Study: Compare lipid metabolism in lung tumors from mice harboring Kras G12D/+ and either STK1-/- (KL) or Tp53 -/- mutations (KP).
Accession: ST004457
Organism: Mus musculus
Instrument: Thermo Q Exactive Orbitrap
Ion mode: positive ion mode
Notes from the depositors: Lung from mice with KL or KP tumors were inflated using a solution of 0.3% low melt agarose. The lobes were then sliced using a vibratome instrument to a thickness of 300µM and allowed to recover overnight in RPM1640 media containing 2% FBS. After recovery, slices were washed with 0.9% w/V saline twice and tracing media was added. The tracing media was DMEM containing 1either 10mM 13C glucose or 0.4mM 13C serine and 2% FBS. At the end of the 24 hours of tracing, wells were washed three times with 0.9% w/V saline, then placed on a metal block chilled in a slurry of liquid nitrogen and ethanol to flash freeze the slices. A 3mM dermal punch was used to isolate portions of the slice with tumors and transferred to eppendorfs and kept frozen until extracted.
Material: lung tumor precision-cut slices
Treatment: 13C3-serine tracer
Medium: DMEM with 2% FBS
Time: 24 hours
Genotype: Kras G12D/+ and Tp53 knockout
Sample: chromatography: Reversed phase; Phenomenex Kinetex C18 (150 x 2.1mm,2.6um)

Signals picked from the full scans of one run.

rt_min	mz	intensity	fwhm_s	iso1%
13.69	815.699	1.1e8	8	68
13.69	801.684	8.0e7	8	49
13.71	686.571	1.6e7	6	49
13.72	601.519	1.4e7	7	42
13.72	803.691	1.3e7	8	-
13.73	644.561	4.4e7	5	45
13.73	618.545	2.9e7	7	45
13.74	655.603	1.8e7	6	44
13.76	743.686	1.5e7	10	51
13.76	827.700	1.1e7	15	44
13.76	666.639	1.0e7	6	45
13.76	850.633	6.1e6	6	48
13.79	740.676	6.5e6	10	46
13.80	856.805	8.0e6	20	-
13.81	903.811	2.4e7	17	-
13.81	892.679	8.2e6	7	53
13.82	662.572	3.7e7	6	46
13.82	645.545	5.8e6	5	42
13.83	853.796	1.4e8	20	54
13.83	850.786	1.1e8	20	56
13.83	946.785	9.1e7	20	67
13.83	900.801	1.6e7	18	67
13.83	904.814	1.5e7	18	54
13.83	880.775	1.0e7	18	60
13.83	863.829	8.5e6	20	-
13.83	996.801	7.7e6	18	59
13.83	861.822	7.6e6	20	69
13.85	620.561	2.3e7	6	42
13.85	865.836	7.9e6	18	57
13.86	603.535	2.5e7	13	45
13.87	868.679	1.1e7	9	55
13.88	638.572	3.5e7	9	44
13.89	877.725	7.5e6	14	63
13.93	649.632	1.9e7	6	-
13.93	650.635	1.4e7	5	31
13.94	872.770	1.9e8	15	60
13.94	648.629	2.8e7	6	-
13.97	593.598	1.3e7	6	39
13.98	812.697	1.2e8	6	62
13.98	794.687	3.2e7	6	62
